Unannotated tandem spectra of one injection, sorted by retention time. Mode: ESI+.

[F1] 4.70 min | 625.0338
VS (over 60%): 622.0286
M (5 to 25%): 623.0314, 540.0059

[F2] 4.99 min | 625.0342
VS (over 60%): 622.0287
M (5 to 25%): 623.0314, 540.0063
W (up to 5%): 477.9890

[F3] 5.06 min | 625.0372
VS (over 60%): 622.0287
M (5 to 25%): 623.0322, 540.0065
W (up to 5%): 477.9899

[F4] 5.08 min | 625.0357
VS (over 60%): 622.0281
M (5 to 25%): 623.0310, 540.0060
W (up to 5%): 477.9893

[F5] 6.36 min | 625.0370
VS (over 60%): 622.0284
M (5 to 25%): 623.0305, 540.0054
W (up to 5%): 477.9891

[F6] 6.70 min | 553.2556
VS (over 60%): 553.2560, 550.6279
S (25 to 60%): 551.6308
M (5 to 25%): 298.3504
W (up to 5%): 419.1823, 80.9478

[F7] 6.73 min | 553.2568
VS (over 60%): 553.2553, 550.6285
S (25 to 60%): 551.6311
M (5 to 25%): 419.1801
W (up to 5%): 298.3478

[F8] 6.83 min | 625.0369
VS (over 60%): 622.0287
M (5 to 25%): 623.0310, 540.0070
W (up to 5%): 477.9898

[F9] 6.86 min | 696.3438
VS (over 60%): 659.2875
M (5 to 25%): 660.2900, 581.2427, 637.3043
W (up to 5%): 582.2468, 638.3082

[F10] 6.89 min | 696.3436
VS (over 60%): 659.2875
S (25 to 60%): 311.2958
M (5 to 25%): 660.2885, 581.2413, 637.3020, 312.2996, 582.2491
W (up to 5%): 638.3084

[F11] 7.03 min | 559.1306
VS (over 60%): 559.1290
W (up to 5%): 346.7845, 184.8928

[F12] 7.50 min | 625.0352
VS (over 60%): 622.0289
M (5 to 25%): 623.0316, 540.0064
W (up to 5%): 477.9910

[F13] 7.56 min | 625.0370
VS (over 60%): 622.0288
M (5 to 25%): 623.0320, 540.0064
W (up to 5%): 477.9893

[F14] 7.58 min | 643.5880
VS (over 60%): 137.0089, 121.0135, 153.0037, 391.3058
S (25 to 60%): 171.0139, 643.5883, 392.3086
M (5 to 25%): 373.2960, 155.0196, 625.5825, 122.0149, 138.0086, 123.0105, 374.2969, 407.2994, 139.0158, 118.9997, 627.5706, 626.5857, 393.3116
W (up to 5%): 154.0080

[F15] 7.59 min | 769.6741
VS (over 60%): 769.6733
M (5 to 25%): 179.0041, 194.9977, 229.0024, 213.0065, 197.0136, 180.9830, 210.9892, 214.9863, 435.2758, 196.0005, 180.0022, 436.2844, 281.1045, 519.3741
W (up to 5%): 233.0489, 449.2922, 267.0834, 164.9850, 198.9916

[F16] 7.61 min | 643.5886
VS (over 60%): 121.0144, 137.0093, 391.3056, 171.0148, 153.0034
S (25 to 60%): 643.5855
M (5 to 25%): 155.0186, 392.3089, 373.2938, 122.0139, 138.0098, 118.9972, 625.5769, 393.3053, 172.0161

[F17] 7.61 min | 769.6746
VS (over 60%): 769.6743
M (5 to 25%): 179.0014, 194.9982, 229.0033, 210.9902, 180.9802, 281.1049, 213.0085, 267.0900, 196.9767, 435.2756, 214.9849, 164.9859, 417.2583, 214.0062, 232.9943, 282.1106, 299.0829
W (up to 5%): 247.0149, 197.0129, 449.2947, 223.0278

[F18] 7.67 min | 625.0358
VS (over 60%): 622.0291
M (5 to 25%): 623.0326, 540.0064
W (up to 5%): 477.9901

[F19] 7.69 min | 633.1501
VS (over 60%): 633.1501
W (up to 5%): 357.0683, 225.0590, 343.0164, 281.0522, 223.0630, 301.0575, 361.0317, 329.2396, 358.0664, 631.4820, 287.0075, 360.0317, 285.0093, 359.0214, 299.0679, 267.0020, 269.0098, 355.0692

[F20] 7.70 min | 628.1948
VS (over 60%): 355.0699
S (25 to 60%): 223.0641, 299.0638, 356.0711, 285.0093, 121.0144, 371.1027, 137.0084
M (5 to 25%): 281.0508, 357.0684, 171.0144, 359.0276, 267.0003, 153.0043, 391.3057, 224.0660, 429.0858, 225.0477, 625.0342, 300.0621, 207.0331, 360.0324

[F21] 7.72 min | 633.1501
VS (over 60%): 633.1498
M (5 to 25%): 357.0699
W (up to 5%): 223.0669, 356.0719, 227.0432, 268.9991, 266.9980, 355.0693, 285.0103, 281.0524, 361.0257, 225.0458, 287.0103, 80.9492, 358.0669

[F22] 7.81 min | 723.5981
VS (over 60%): 685.4344
S (25 to 60%): 686.4412
M (5 to 25%): 723.5996, 495.2676
W (up to 5%): 687.4467, 607.3893, 552.3289

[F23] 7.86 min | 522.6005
VS (over 60%): 522.5989
M (5 to 25%): 519.2591
W (up to 5%): 520.2653

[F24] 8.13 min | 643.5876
VS (over 60%): 391.3088, 137.0078, 153.0043, 121.0137, 171.0146
S (25 to 60%): 155.0194, 373.2983, 643.5867, 392.3095
M (5 to 25%): 122.0147, 154.0049, 393.3091, 138.0068, 122.9914, 123.0120, 626.5853, 601.4931, 118.9972, 407.2985, 625.5707, 173.0147, 374.2887

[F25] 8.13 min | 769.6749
VS (over 60%): 769.6710
S (25 to 60%): 179.0005, 194.9967
M (5 to 25%): 229.0025, 213.0085, 196.9769, 180.0007, 197.0114, 435.2784, 198.9922, 267.0875, 164.9819, 449.2962, 180.9785, 214.9854, 210.9923
W (up to 5%): 263.0946, 230.0027, 198.0110, 450.2949, 195.9958, 249.0791

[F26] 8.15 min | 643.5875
VS (over 60%): 137.0088, 121.0141, 391.3066, 153.0040
S (25 to 60%): 171.0151, 643.5842, 392.3084
M (5 to 25%): 155.0186, 373.2949, 625.5746, 138.0083, 139.0073, 122.0131, 172.0105, 374.2964, 123.0118, 626.5864, 393.3016, 154.0028
W (up to 5%): 122.9906, 118.9995, 394.3002

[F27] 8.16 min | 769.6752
VS (over 60%): 769.6739
M (5 to 25%): 179.0020, 213.0067, 194.9970, 197.0121, 180.9798, 210.9947, 229.0033, 164.9868, 267.0889, 180.0012, 449.2914, 435.2773, 198.9883
W (up to 5%): 214.9992, 436.2849, 263.0962, 195.9969, 249.0758, 453.2706, 198.0146, 184.9894

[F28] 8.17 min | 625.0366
VS (over 60%): 622.0287
M (5 to 25%): 623.0318, 540.0057
W (up to 5%): 477.9896

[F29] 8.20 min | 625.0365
VS (over 60%): 622.0287
M (5 to 25%): 623.0317, 540.0061
W (up to 5%): 477.9898

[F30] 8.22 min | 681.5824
VS (over 60%): 297.2784, 283.2624, 311.2932
S (25 to 60%): 312.3002, 551.3224

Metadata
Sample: blank or medium control
